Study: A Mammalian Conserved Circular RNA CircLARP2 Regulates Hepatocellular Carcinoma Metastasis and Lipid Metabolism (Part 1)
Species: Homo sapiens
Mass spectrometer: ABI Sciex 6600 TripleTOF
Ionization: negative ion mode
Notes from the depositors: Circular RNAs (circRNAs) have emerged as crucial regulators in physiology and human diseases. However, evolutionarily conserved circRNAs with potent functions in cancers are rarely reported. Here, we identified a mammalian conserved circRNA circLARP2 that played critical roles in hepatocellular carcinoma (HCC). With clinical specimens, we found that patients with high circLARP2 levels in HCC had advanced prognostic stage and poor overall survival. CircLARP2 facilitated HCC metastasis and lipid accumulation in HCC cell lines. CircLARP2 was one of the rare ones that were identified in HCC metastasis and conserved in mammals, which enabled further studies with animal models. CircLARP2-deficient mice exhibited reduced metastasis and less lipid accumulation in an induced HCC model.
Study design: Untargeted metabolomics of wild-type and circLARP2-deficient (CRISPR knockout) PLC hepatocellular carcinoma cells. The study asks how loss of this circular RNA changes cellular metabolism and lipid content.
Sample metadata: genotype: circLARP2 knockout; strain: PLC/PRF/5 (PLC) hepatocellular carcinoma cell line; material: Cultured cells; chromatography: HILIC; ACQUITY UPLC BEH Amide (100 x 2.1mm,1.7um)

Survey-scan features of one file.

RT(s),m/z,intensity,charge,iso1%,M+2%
748,1220.7507,8.6e5,1,74,33
748,682.6018,7.5e5,1,46,10
748,954.6066,5.9e5,1,54,17
748,1383.8765,4.4e5,1,69,29
748,808.5998,4.1e5,-,-,-
748,802.6441,3.2e5,1,43,-
748,906.5490,2.6e5,1,61,-
748,820.5940,2.6e5,-,-,-
748,835.6209,2.2e5,-,-,-
748,936.6299,2.1e5,1,71,-
748,904.6477,1.9e5,-,-,-
748,1006.7063,1.7e5,1,33,-
748,949.5946,1.7e5,-,-,-
748,1660.2498,1.5e5,1,101,-
748,900.6608,1.4e5,-,-,-
748,902.5967,1.4e5,-,-,-
748,746.5179,1.1e5,1,73,-
749,960.6728,8.0e5,1,57,21
749,1142.7397,2.2e5,1,69,50
749,962.6477,1.8e5,1,76,-
749,1022.5954,1.7e5,1,65,-
749,810.6023,1.6e5,1,56,-
749,876.5853,1.5e5,1,51,-
749,1288.7356,1.4e5,1,90,-
750,650.5755,5.5e5,1,44,-
750,945.6474,2.8e5,1,70,-
750,919.6309,2.5e5,1,50,-
750,1265.8498,2.1e5,1,71,-
750,249.9787,1.8e5,-,-,-
750,1016.5783,1.7e5,1,52,-
750,203.0602,1.7e5,-,-,-
750,256.9559,1.3e5,-,-,-
751,242.9442,3.6e5,-,-,-
751,578.5540,2.7e5,1,45,-
751,614.5309,2.0e5,1,50,41
751,1357.8628,1.8e5,1,101,44
751,248.9616,1.7e5,-,-,-
751,304.9151,1.4e5,-,-,-
751,310.9320,1.4e5,-,-,-
751,1204.7983,1.3e5,1,88,-
751,1500.1471,1.2e5,1,71,-
751,641.5501,1.1e5,-,-,-
752,770.5351,9.5e5,1,51,13
752,529.4646,4.9e5,1,46,-
752,831.6337,3.0e5,-,-,-
752,934.6588,2.4e5,1,53,-
752,1570.1842,1.8e5,-,-,-
752,1004.7272,1.7e5,1,57,-
752,838.5216,1.5e5,1,76,-
752,1476.1807,1.4e5,1,89,63
752,1619.2849,1.1e5,-,-,-
752,664.5913,1.0e5,-,-,-
752,836.6228,1.0e5,-,-,-
753,1502.1965,4.4e5,1,103,60
753,786.5225,3.4e5,1,53,-
753,932.5248,2.8e5,1,51,-
753,838.6355,2.1e5,1,54,-
753,980.6219,2.0e5,1,53,-
753,832.5078,1.8e5,1,42,-
753,802.5641,1.6e5,-,-,-
753,1454.0995,1.4e5,1,79,-
753,852.5770,1.3e5,1,60,-
754,784.5890,1.1e6,1,56,-
754,794.6558,5.7e5,1,52,-
754,612.5596,4.2e5,-,-,-
754,1432.1168,3.2e5,1,95,53
754,908.6471,2.5e5,-,-,-
754,1395.8775,2.4e5,1,76,-
754,1596.2007,2.1e5,1,92,65
754,940.6738,2.0e5,-,-,-
754,728.2253,1.3e5,-,-,-
754,791.5617,1.2e5,-,-,-
754,890.5501,1.2e5,1,59,-
754,974.6059,1.1e5,-,-,-
754,309.2809,1.0e5,-,-,-
754,994.4972,1.0e5,-,-,-
755,784.6265,9.5e5,1,43,12
755,912.6337,9.3e5,1,52,16
755,830.6327,8.9e5,-,-,-
755,826.6810,7.6e5,1,48,12
755,1480.9326,7.4e5,1,77,41
755,822.5664,7.3e5,1,44,16
755,1528.2125,6.1e5,1,114,65
755,826.5619,3.3e5,1,50,29
755,812.5243,2.4e5,-,-,-
755,1524.2258,2.3e5,1,83,-
755,1554.2267,1.7e5,1,87,-
755,1548.1008,1.4e5,1,121,-
755,1514.1613,1.3e5,-,-,-
755,893.7001,1.1e5,-,-,-
755,918.6253,1.0e5,-,-,-
755,873.4864,9.7e4,-,-,-
756,864.5381,1.1e6,1,50,15
756,858.5221,1.1e6,1,43,14
756,1480.1145,6.6e5,1,97,56
756,1484.1479,4.4e5,1,101,51
756,926.5088,3.4e5,1,51,-
756,822.6053,3.2e5,1,52,-
756,1556.2490,3.1e5,1,88,-
756,1488.1442,2.2e5,1,82,-
756,842.5452,1.9e5,1,80,-
756,864.6557,1.9e5,-,-,-
756,768.5912,1.6e5,-,-,-
756,1507.1349,1.3e5,-,-,-
756,666.5625,1.2e5,-,-,-
756,910.5317,1.1e5,-,-,-
757,728.9217,4.1e5,1,43,-
757,728.1857,3.4e5,1,45,-
757,1769.2861,2.5e5,-,-,-
757,846.5677,2.2e5,-,-,-
757,1508.1441,2.1e5,1,63,60
757,464.3165,1.1e5,-,-,-
758,1700.2934,1.2e6,1,111,62
758,814.6439,9.0e5,1,66,14
758,676.5917,8.2e5,1,56,-
758,846.6754,8.1e5,1,46,-
758,1369.8629,7.8e5,1,77,34
758,1006.7004,5.4e5,1,51,53
758,281.2495,2.1e5,-,-,-
758,768.6380,2.0e5,-,-,-
758,630.5857,1.3e5,-,-,-
758,746.6099,1.2e5,-,-,-
758,401.0791,1.1e5,-,-,-
759,1221.8254,3.3e5,1,72,-
759,1609.2288,2.9e5,1,124,69
759,906.6621,2.1e5,-,-,-
759,1323.8587,1.6e5,-,-,-
760,1659.3448,2.2e5,1,67,-
761,987.6368,9.5e5,-,-,-
761,1657.3269,2.7e5,-,-,-
762,1738.3491,7.0e5,1,108,64
762,1670.8620,5.1e5,1,71,-
762,613.5063,4.3e5,-,-,-
762,708.6183,1.9e5,-,-,-
763,859.1384,7.1e5,1,26,-
763,857.2473,6.6e5,-,-,-
763,798.6086,4.4e5,1,56,-
763,989.6411,2.3e5,-,-,-
763,217.7747,2.2e5,-,-,-
763,798.0706,1.7e5,-,-,-
763,909.6491,1.6e5,-,-,-
763,214.5464,1.6e5,-,-,-
764,857.2033,1.0e6,1,57,-
764,1426.1869,4.5e5,1,81,54
764,810.6060,2.1e5,-,-,-
765,1699.3375,5.3e5,1,107,61
765,1058.7013,3.5e5,1,52,-
766,1567.2576,9.0e5,1,89,67
766,1713.3348,4.2e5,1,61,-
766,850.6533,2.4e5,-,-,-
766,841.6647,2.3e5,-,-,-
766,1657.8507,2.2e5,2,172,-
767,1180.7978,9.3e5,1,66,34
767,1675.3291,4.9e5,-,-,-
767,726.6287,4.3e5,-,-,-
767,831.2078,4.1e5,1,55,-
767,680.6218,2.2e5,-,-,-
767,1515.2263,2.0e5,1,77,-
767,1702.3195,1.5e5,-,-,-
768,1452.2030,4.0e5,1,97,55
768,962.6885,2.6e5,1,46,-
768,1042.7457,1.7e5,1,74,-
768,233.1550,1.3e5,-,-,-
769,639.5231,1.1e6,1,35,-
769,800.6205,1.0e6,1,47,19
769,826.6368,8.2e5,1,56,-
769,822.5677,7.4e5,-,-,-
769,732.5845,5.0e5,-,-,-
769,870.6238,3.5e5,-,-,-
769,1712.3293,3.5e5,-,-,-
769,1686.3146,2.8e5,1,102,-
769,1517.2370,2.7e5,-,-,-
769,1108.7765,1.3e5,-,-,-
769,880.6469,1.1e5,-,-,-
770,716.5622,9.5e5,1,45,13
770,821.6348,7.7e5,1,38,28
770,1154.7825,7.3e5,1,59,30
770,936.6742,5.0e5,1,70,-
770,1648.3105,4.2e5,1,69,-
770,1029.6089,2.1e5,-,-,-
770,945.6458,1.7e5,-,-,-
770,823.6748,1.4e5,-,-,-
770,700.6133,1.3e5,-,-,-
770,889.6228,1.3e5,-,-,-
770,726.5478,1.1e5,-,-,-
771,961.6212,6.2e5,1,52,20
771,894.6630,3.6e5,1,58,-
771,816.5895,2.2e5,-,-,-
771,798.5669,1.9e5,-,-,-
771,849.5861,1.2e5,-,-,-
771,884.5374,1.1e5,1,81,-
771,850.6106,1.0e5,-,-,-
772,665.5391,1.1e6,1,53,18
772,1207.8090,9.6e5,1,64,27
772,967.6383,7.0e5,1,49,-
772,928.6302,6.4e5,1,57,17
772,871.6269,2.2e5,-,-,-
772,852.6537,2.2e5,1,69,-
772,910.6562,2.0e5,1,46,-
772,996.6175,1.4e5,-,-,-
772,1035.6259,1.4e5,-,-,-
773,954.6454,8.0e5,1,44,20
773,796.5895,5.0e5,1,60,-
773,1161.8042,4.6e5,1,71,-
773,980.6622,2.9e5,1,69,-
773,864.6527,2.5e5,1,50,-
773,1085.7198,2.2e5,-,-,-
773,951.6830,1.6e5,1,52,-
773,655.5097,1.3e5,-,-,-
773,1275.7974,1.1e5,1,89,-
774,1192.7989,6.5e5,1,61,34
774,626.5758,3.5e5,1,64,-
774,1163.7537,3.1e5,1,71,31
774,766.5793,2.8e5,1,50,-
774,293.1769,2.7e5,-,-,-
774,652.5915,1.6e5,-,-,-
774,676.5915,1.4e5,-,-,-
774,1022.6328,1.4e5,-,-,-
774,1768.3263,1.2e5,-,-,-
775,844.6097,8.5e5,1,60,-
775,810.6040,2.2e5,1,52,-
775,1478.2193,1.9e5,1,97,-
775,843.6699,1.2e5,-,-,-
776,1671.3623,1.2e6,-,-,-
776,757.5973,1.1e6,1,27,-
776,596.5651,3.8e5,1,32,-
776,890.6991,2.9e5,1,54,-
776,1056.6278,2.5e5,-,-,-
776,783.6116,2.4e5,-,-,-
776,858.1554,2.3e5,-,-,-
776,857.2315,2.2e5,-,-,-
776,746.5163,1.0e5,-,-,-
776,909.6427,9.9e4,-,-,-
777,769.6260,9.9e5,1,55,-
777,848.6540,4.9e5,1,86,-
777,988.6402,4.9e5,-,-,-
777,915.6350,3.5e5,1,67,48
777,1738.3443,3.3e5,1,117,57
777,941.6391,2.6e5,1,76,-
777,856.6478,2.5e5,-,-,-
777,824.5808,2.4e5,1,52,-
777,1002.6010,1.7e5,1,47,-
777,972.6627,1.4e5,1,74,-
777,983.6221,1.4e5,-,-,-
777,806.5891,1.4e5,-,-,-
777,811.5696,1.2e5,-,-,-
777,762.5686,1.1e5,1,46,-
777,1009.6274,1.1e5,1,95,-
777,837.6152,1.0e5,-,-,-
777,766.5423,1.0e5,-,-,-
777,1023.6379,1.0e5,-,-,-
777,1725.3515,9.7e4,-,-,-
777,1039.6463,9.6e4,1,76,-
778,1061.6426,4.5e5,1,49,-
778,1234.7706,4.5e5,1,56,26
778,1120.7777,4.4e5,1,62,22
778,842.6744,2.1e5,-,-,-
778,742.5428,1.6e5,-,-,-
778,876.6750,1.4e5,-,-,-
778,716.5270,1.3e5,-,-,-
779,1055.6257,3.8e5,-,-,-
779,908.6791,2.1e5,1,57,-
779,831.5984,2.0e5,-,-,-
779,1123.6134,1.5e5,1,54,-
779,1129.6282,1.3e5,1,50,-
779,872.5706,1.0e5,-,-,-
779,789.5509,9.8e4,-,-,-
780,918.6644,7.1e5,1,68,-
780,1198.8089,4.3e5,1,80,33
780,310.9320,2.8e5,-,-,-
780,810.5665,2.4e5,-,-,-
780,882.6645,2.0e5,-,-,-
780,824.6659,1.7e5,1,54,-
780,316.9488,1.6e5,-,-,-
780,1499.9290,1.3e5,1,81,-
780,814.5618,1.3e5,1,55,-
780,743.6125,1.1e5,-,-,-
780,1302.7580,1.1e5,-,-,-
782,696.6177,8.8e5,1,52,11
782,248.9614,3.1e5,-,-,-
782,378.9195,1.5e5,-,-,-
782,1585.2688,1.2e5,1,77,-
782,686.5892,1.2e5,-,-,-
783,972.7396,9.6e5,1,48,15
783,678.6073,8.9e5,1,50,19
783,840.5775,8.7e5,1,47,16
783,732.5795,6.8e5,1,54,-
783,746.5722,5.3e5,1,55,17
783,708.6185,4.6e5,1,41,19
783,1086.7322,4.1e5,1,67,-
783,650.6115,2.5e5,1,39,-
783,779.5722,2.0e5,-,-,-
783,1189.7701,1.9e5,1,67,-
783,908.5639,1.8e5,-,-,-
783,1562.9341,1.8e5,1,77,-
783,746.4979,1.6e5,-,-,-
783,703.6028,1.5e5,-,-,-
783,940.6906,1.2e5,-,-,-
783,902.5479,1.2e5,-,-,-
784,1409.8933,5.8e5,1,90,38
784,622.5803,2.9e5,1,48,-
784,868.6472,2.4e5,-,-,-
784,938.6913,2.4e5,-,-,-
784,778.5685,2.3e5,-,-,-
784,896.6813,2.0e5,1,60,-
784,876.6587,1.7e5,1,50,-
784,1477.8811,1.3e5,-,-,-
785,655.5659,1.2e6,1,58,23
785,628.5466,1.1e6,1,35,31
785,990.6524,9.6e5,1,52,19
785,706.5632,5.6e5,1,37,-
785,652.5910,3.8e5,1,54,-
785,984.6360,3.8e5,1,70,-
785,1732.3383,3.1e5,1,106,-
785,1060.7167,2.4e5,1,67,-
785,916.6077,2.0e5,1,59,-
785,1609.2847,1.9e5,-,-,-
785,683.6080,1.7e5,-,-,-
785,953.5941,1.6e5,1,76,-
785,1058.6401,1.5e5,-,-,-
785,934.5798,1.2e5,-,-,-
786,898.7023,9.6e5,1,61,16
786,527.4487,8.2e5,1,43,-
786,1664.3534,7.8e5,1,101,63
786,769.5962,5.5e5,-,-,-
786,946.7280,4.7e5,1,65,19
786,968.6544,3.7e5,-,-,-
786,893.6864,3.6e5,-,-,-
786,1618.3456,3.3e5,1,89,47
786,938.6362,2.8e5,1,55,-
786,1582.2645,2.5e5,1,148,70
786,855.1518,2.4e5,-,-,-
786,752.5549,2.0e5,-,-,-
786,895.6999,1.5e5,-,-,-
786,1363.8863,1.1e5,1,116,-
786,1006.6201,1.1e5,-,-,-
787,854.2324,2.4e5,1,53,-
787,1737.3545,2.2e5,-,-,-
787,1735.3477,1.7e5,-,-,-
787,936.5833,1.4e5,1,66,-
787,1553.2581,1.2e5,-,-,-
787,1057.6370,1.1e5,-,-,-
787,390.3755,1.1e5,-,-,-
788,1291.8654,3.0e5,1,70,-
788,726.6285,2.0e5,-,-,-
788,1674.3841,1.9e5,1,91,67
788,1707.3295,1.7e5,-,-,-
788,1608.2813,1.5e5,-,-,-
788,962.6879,1.1e5,-,-,-
789,1643.3534,6.0e5,1,84,38
789,1638.3376,4.7e5,1,98,56
789,806.6135,3.0e5,-,-,-
789,989.6540,2.9e5,-,-,-
789,867.6715,2.2e5,-,-,-
789,1405.8602,1.7e5,1,78,-
789,1557.2577,1.2e5,-,-,-
789,849.5820,1.0e5,-,-,-
789,859.2352,9.9e4,-,-,-
790,984.7382,4.2e5,1,58,-
790,729.6183,3.5e5,1,50,-
790,772.5158,3.1e5,1,46,-
790,1612.3166,3.1e5,1,104,46
790,814.6810,1.7e5,-,-,-
790,943.6504,1.6e5,-,-,-
790,690.2833,1.6e5,-,-,-
790,690.9468,1.5e5,-,-,-
790,1474.2648,1.4e5,-,-,-
790,777.5520,1.3e5,-,-,-
791,734.6336,6.4e5,1,58,18
791,964.6358,5.7e5,1,43,-
791,995.6675,3.8e5,1,54,-
791,849.6646,2.9e5,-,-,-
791,1373.8485,2.4e5,1,75,72
791,792.5926,2.4e5,1,52,-
791,958.6212,2.1e5,1,79,-
791,1711.3418,2.0e5,1,92,-
791,890.5922,1.9e5,1,62,-
791,1063.6559,1.3e5,-,-,-
791,1681.3048,1.2e5,-,-,-
791,1467.8341,1.2e5,1,117,-
791,220.1470,1.1e5,-,-,-
791,1513.8364,1.0e5,-,-,-
792,773.6563,1.1e6,1,55,14
792,1519.8539,2.0e5,1,84,-
792,1098.7336,1.6e5,-,-,-
792,807.6140,1.5e5,-,-,-
792,655.6106,1.3e5,-,-,-
792,936.6740,1.1e5,1,60,-
792,917.6509,1.1e5,-,-,-
792,913.6320,1.0e5,-,-,-
793,824.6193,8.3e5,1,45,-
793,880.6916,2.6e5,1,74,-
793,654.6060,1.6e5,-,-,-
793,745.5963,9.8e4,-,-,-
794,654.5629,1.2e6,-,-,-
794,732.5793,6.8e5,1,53,-
794,670.6017,3.1e5,1,32,-
794,969.6547,3.0e5,1,55,-
794,657.5637,2.0e5,-,-,-
794,700.6128,1.6e5,1,47,-
